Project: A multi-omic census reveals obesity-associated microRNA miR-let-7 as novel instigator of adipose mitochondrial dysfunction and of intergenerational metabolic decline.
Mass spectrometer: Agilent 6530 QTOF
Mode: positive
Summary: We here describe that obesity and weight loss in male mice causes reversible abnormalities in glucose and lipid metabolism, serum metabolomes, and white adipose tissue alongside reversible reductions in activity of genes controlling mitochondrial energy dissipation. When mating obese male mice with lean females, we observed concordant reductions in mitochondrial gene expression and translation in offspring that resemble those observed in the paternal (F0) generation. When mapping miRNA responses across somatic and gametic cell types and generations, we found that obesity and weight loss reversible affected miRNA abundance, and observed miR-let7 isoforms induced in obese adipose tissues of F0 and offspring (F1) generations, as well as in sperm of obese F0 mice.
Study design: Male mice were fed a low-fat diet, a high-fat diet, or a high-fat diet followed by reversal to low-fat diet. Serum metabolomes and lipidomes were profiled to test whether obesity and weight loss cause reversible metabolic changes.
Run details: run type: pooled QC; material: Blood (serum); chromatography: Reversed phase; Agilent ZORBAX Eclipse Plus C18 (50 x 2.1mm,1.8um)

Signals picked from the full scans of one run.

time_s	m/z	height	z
82	102.055	1.0e4	-
82	194.022	9.3e3	-
83	137.046	2.1e5	1
83	175.002	2.3e4	-
83	205.029	1.5e4	-
83	104.105	1.1e4	1
83	91.039	8.1e3	-
83	172.040	5.9e3	-
83	184.058	3.7e4	-
83	162.075	2.1e4	-
83	116.070	1.9e4	-
83	162.107	1.1e4	-
83	144.066	9.1e3	-
84	451.006	7.4e3	-
84	215.017	5.1e5	1
84	229.155	1.7e5	1
84	409.019	3.0e4	1
84	230.990	2.8e4	1
84	224.149	1.8e4	1
84	175.022	1.7e4	-
84	407.040	1.3e4	1
84	193.034	1.0e4	-
84	437.974	8.8e3	-
84	643.033	8.6e3	1
84	469.105	6.4e3	1
84	280.138	6.2e3	-
84	252.972	5.8e3	-
85	312.111	4.0e4	1
85	210.061	3.1e4	1
85	429.024	2.3e4	1
85	132.077	2.2e4	-
85	438.980	1.9e4	1
85	129.018	1.8e4	-
85	314.088	1.5e4	-
85	147.028	1.0e4	-
85	615.035	7.7e3	1
85	294.102	6.6e3	-
85	274.092	6.2e3	-
85	212.009	6.0e3	-
85	236.998	3.1e4	1
85	287.980	1.3e4	1
86	162.112	8.1e3	-
86	307.024	7.3e3	-
86	193.117	6.6e3	-
86	290.134	1.2e4	-
87	341.175	5.9e3	3
87	129.051	1.5e4	-
87	135.003	1.3e4	-
87	218.139	7.2e3	1
88	385.128	9.0e3	1
88	657.122	6.9e3	1
88	248.149	6.9e4	1
89	307.084	3.9e5	2
89	613.160	3.3e5	1
89	635.141	5.0e4	1
89	484.115	9.4e3	1
89	667.078	9.3e3	1
89	651.111	7.1e3	1
89	334.046	6.9e3	-
89	202.118	9.5e3	-
89	326.057	5.7e3	2
89	262.128	2.3e4	-
89	205.127	6.2e3	-
90	130.050	3.0e5	1
90	153.041	9.5e4	1
90	259.092	2.2e4	1
90	152.032	1.3e4	-
90	84.045	1.1e4	-
91	263.123	7.8e3	-
91	175.022	6.3e3	-
91	184.058	6.3e3	-
94	154.048	1.1e4	1
94	132.074	9.0e3	-
94	114.065	8.8e3	-
94	388.109	7.2e3	2
95	140.068	7.9e3	-
95	208.154	6.1e3	1
96	113.035	6.4e4	-
96	245.077	3.1e4	1
96	267.059	1.0e4	-
97	87.044	9.7e3	1
97	190.071	5.9e3	-
97	248.149	9.2e4	1
97	344.133	9.6e3	1
97	212.053	6.9e3	1
99	204.130	3.6e4	1
99	339.155	1.9e5	1
100	261.144	1.9e4	-
101	165.055	1.5e5	1
101	119.050	1.4e4	-
101	147.044	9.9e3	-
101	182.082	1.3e6	1
101	136.076	1.2e5	1
101	123.045	3.1e4	1
101	204.063	1.3e4	-
101	278.125	6.2e3	-
103	248.149	4.4e4	1
104	158.003	8.0e3	-
104	182.985	6.7e3	-
105	189.074	7.3e3	-
105	141.958	1.3e4	-
106	100.076	1.1e4	-
108	132.102	2.2e6	1
108	86.097	4.6e5	1
108	101.024	2.0e4	-
109	162.998	1.4e4	-
109	275.007	8.7e3	1
109	261.019	8.3e3	-
109	213.979	2.1e4	-
109	279.029	1.4e4	1
111	339.155	1.2e5	1
112	100.076	8.3e3	1
112	276.144	7.0e3	1
112	147.077	6.9e3	-
112	294.155	3.2e4	1
113	268.105	4.7e5	1
113	136.062	3.8e4	1
113	290.086	7.0e3	-
114	127.037	8.3e3	-
114	247.048	6.0e3	-
114	233.060	1.8e4	1
114	337.107	1.2e4	1
114	262.015	6.6e3	1
115	87.045	1.8e4	1
115	149.018	1.7e4	-
115	200.001	6.4e3	-
117	176.066	6.1e3	-
118	132.102	2.9e6	1
118	86.097	5.4e5	1
118	154.083	5.8e3	-
122	294.155	3.6e4	1
123	276.144	8.4e3	1
123	922.010	8.3e4	1
124	143.035	1.5e4	-
124	297.071	3.4e4	1
124	275.089	2.9e4	1
125	319.053	1.6e4	-
125	252.144	7.7e3	1
126	306.081	7.4e3	-
126	175.047	2.8e4	1
126	284.099	2.7e4	1
126	152.056	1.3e4	-
126	153.065	1.2e4	-
128	137.046	8.7e4	1
128	269.088	4.4e4	1
128	291.070	4.3e4	1
128	559.151	2.4e4	1
129	307.045	9.9e3	1
132	106.086	8.9e3	-
133	153.066	9.1e3	1
135	218.139	1.8e5	1
135	222.081	7.1e3	-
138	229.154	9.9e3	1
139	348.177	1.1e5	1
146	189.103	1.0e4	1
149	294.017	1.2e4	1
150	268.176	8.5e3	1
151	187.058	3.0e4	1
151	165.075	1.4e4	-
151	258.095	6.4e3	-
151	182.102	1.2e4	-
152	168.123	3.0e4	1
153	173.078	1.9e5	1
153	151.096	9.5e4	1
153	189.052	8.7e3	1
153	89.060	8.1e3	-
154	262.165	1.2e4	1
158	125.986	6.9e3	-
162	160.076	2.3e5	1
162	177.102	2.1e5	1
162	353.197	1.4e4	1
162	415.118	9.8e3	1
164	118.086	1.1e4	-
169	158.962	8.3e3	-
173	106.086	6.7e3	-
174	339.155	7.9e3	1
176	122.093	8.2e3	-
181	153.040	7.2e3	1
181	285.083	9.6e3	-
187	189.102	1.2e4	1
188	141.958	2.1e4	-
190	182.985	1.1e4	-
196	247.129	2.4e4	1
197	144.065	6.3e3	-
200	158.003	1.1e4	-
201	209.092	1.3e4	1
204	279.101	1.6e4	1
205	233.099	7.6e3	-
209	149.060	1.1e4	1
209	166.087	2.0e6	1
209	120.081	4.0e5	-
209	121.080	6.1e4	-
209	103.054	2.6e4	1
209	131.049	1.7e4	1
209	77.039	1.2e4	1
209	107.049	1.1e4	1
214	146.081	4.1e4	1
214	76.040	1.7e4	-
214	328.139	7.6e3	-
214	406.712	1.7e5	2
214	319.116	9.4e4	1
214	341.097	6.0e4	1
214	812.413	3.8e4	1
214	363.079	2.7e4	1
214	357.069	9.2e3	1
214	397.706	7.2e3	2
214	834.396	7.2e3	1
214	433.671	6.0e3	2
215	127.050	1.8e4	-
216	333.095	6.3e3	-
216	296.171	9.4e3	-
217	308.033	8.7e4	1
217	330.015	2.0e4	-
217	198.074	6.8e3	-
219	231.084	1.8e4	1
219	290.159	1.1e4	1
219	312.201	8.8e3	1
219	387.710	7.4e3	2
219	178.122	6.9e3	1
220	318.152	5.8e3	-
221	311.124	3.0e4	1
222	201.074	6.9e3	1
222	158.962	6.9e3	1
224	302.121	2.4e4	-
225	89.507	9.4e3	-
225	384.115	1.8e4	1
226	217.105	5.3e5	1
226	195.123	3.8e5	1
226	212.149	4.4e4	1
226	233.079	1.9e4	1
226	220.118	5.1e4	1
226	242.101	7.9e3	-
227	231.084	1.6e5	1
227	209.102	9.4e4	1
227	226.129	2.0e4	1
227	461.160	1.2e4	1
227	483.142	8.2e3	1
227	247.058	7.3e3	-
228	363.142	9.5e4	1
228	385.123	3.8e4	1
228	253.066	1.8e4	-
228	407.107	7.7e3	-
229	520.275	1.6e5	2
229	1039.541	1.1e4	1
229	531.265	9.2e3	2
229	547.235	6.0e3	2
229	232.154	8.8e4	1
230	277.126	5.8e3	-
230	248.096	7.5e3	1
230	279.135	5.7e3	-
233	232.155	3.3e5	1
234	121.051	1.8e5	1
234	100.076	1.1e5	1
235	407.168	9.2e4	1
235	429.149	4.9e4	1
235	521.223	1.1e4	2
235	451.132	9.3e3	1
235	140.068	6.4e3	1
235	445.121	5.8e3	-
236	346.147	1.7e4	1
236	324.166	5.7e3	1
237	275.110	1.4e4	1
237	288.191	6.8e3	1
237	367.150	2.4e4	1
237	187.088	1.8e4	-
237	618.308	8.9e3	1
238	261.132	5.3e5	1
238	239.150	4.2e5	1
238	256.176	2.0e5	1
238	277.105	3.3e4	1
239	245.100	9.1e3	-
240	253.129	8.1e4	1
240	270.155	7.3e4	1
240	275.111	2.9e5	1
240	297.092	1.1e4	-
240	549.214	1.1e4	1
240	527.591	7.6e3	3
240	291.084	3.2e4	1
240	653.634	7.9e3	3
240	790.882	6.7e3	2
241	205.098	2.2e6	1
241	188.071	7.8e5	1
241	409.186	5.3e4	1
241	146.060	3.8e4	1
241	132.081	2.3e4	-
241	144.080	2.0e4	-
241	457.217	2.0e4	-
241	227.079	1.6e4	1
241	143.071	1.5e4	-
241	979.946	9.9e3	2
241	495.157	8.8e3	-
241	170.060	7.0e3	1
241	667.197	6.7e3	1
241	473.175	9.0e4	1
241	451.194	6.4e4	1
241	159.091	3.0e4	1
241	130.065	1.3e4	1
241	489.149	1.1e4	1
241	142.064	6.0e3	-
242	898.920	3.1e5	2
242	925.878	1.0e4	2
242	599.616	3.2e5	3
242	909.910	1.9e4	2
242	289.090	9.2e3	-
242	617.590	9.1e3	3
243	463.445	7.7e3	2
243	463.694	5.9e3	2
243	465.175	5.8e3	1
243	457.757	1.0e4	2
243	914.503	6.8e3	1
244	565.933	1.8e4	3
244	848.394	9.2e3	2
244	261.144	9.0e4	1
244	390.172	5.7e3	-
245	344.210	7.3e3	2
245	849.344	3.4e4	2
245	889.321	2.5e4	2
245	900.314	1.4e4	2
245	367.149	1.7e4	-
246	517.202	4.9e4	1
246	495.220	6.0e4	1
246	300.202	3.4e5	1
246	305.158	2.9e5	1
246	283.176	1.6e5	1
246	321.131	2.2e4	1
247	318.168	2.1e4	3
247	476.748	1.3e4	2
249	319.137	2.3e5	1
249	314.182	1.6e5	1
249	297.155	5.4e4	1
249	335.110	2.0e4	1
249	341.118	1.3e4	1
249	289.127	1.1e4	1
249	407.158	7.0e3	-
249	284.172	6.1e3	-
250	231.120	9.7e3	-
250	209.138	8.9e3	-
251	539.246	5.6e4	1
251	561.228	5.1e4	1
251	295.129	3.0e4	1
251	556.272	2.4e4	1
252	275.146	8.0e3	-
252	210.113	1.7e4	1
252	232.095	1.7e4	1
253	344.228	3.1e5	1
253	349.183	1.2e5	1
253	327.201	5.3e4	1
253	318.200	2.4e4	-
253	365.157	1.7e4	-
253	901.894	1.3e4	2
253	114.089	5.8e3	-
253	712.831	7.7e3	2
253	246.170	1.8e4	1
254	565.556	6.8e3	3
254	820.870	3.5e5	2
254	831.859	2.7e4	2
254	547.581	1.4e4	3
254	838.231	1.1e4	2
254	771.293	5.9e4	2
254	605.254	2.9e4	1
254	476.271	2.8e4	1
254	583.272	2.0e4	1
254	600.298	1.9e4	1
254	782.283	8.0e3	2
254	830.246	5.7e3	2
255	634.339	7.7e3	1
255	811.271	7.0e3	2
255	823.257	6.1e3	2
255	358.207	1.3e5	1
255	363.163	1.2e5	1
255	341.180	1.8e4	1
255	729.370	1.3e4	2
255	547.307	6.9e3	-
255	379.137	1.3e4	1
256	160.097	8.8e3	1
256	246.171	2.2e4	1
256	328.197	7.5e3	-
256	333.152	7.0e3	-
256	130.159	2.3e4	1
256	770.345	1.7e4	2
256	317.121	1.1e4	-
257	577.765	1.7e4	2
257	276.127	1.4e4	1
257	419.728	6.6e3	2
257	217.098	2.7e4	-
257	595.071	9.2e3	-
257	594.822	6.7e3	2
257	792.758	6.5e3	3
258	371.228	1.5e4	-
258	377.182	6.6e3	-
258	388.254	1.6e5	1
258	393.210	4.8e4	1
258	649.281	1.9e4	1
258	644.325	1.8e4	1
258	627.299	1.7e4	1
258	409.184	8.1e3	-
259	270.191	1.7e4	1
259	275.146	1.3e4	-
259	253.165	8.3e3	-
260	334.140	9.3e3	1
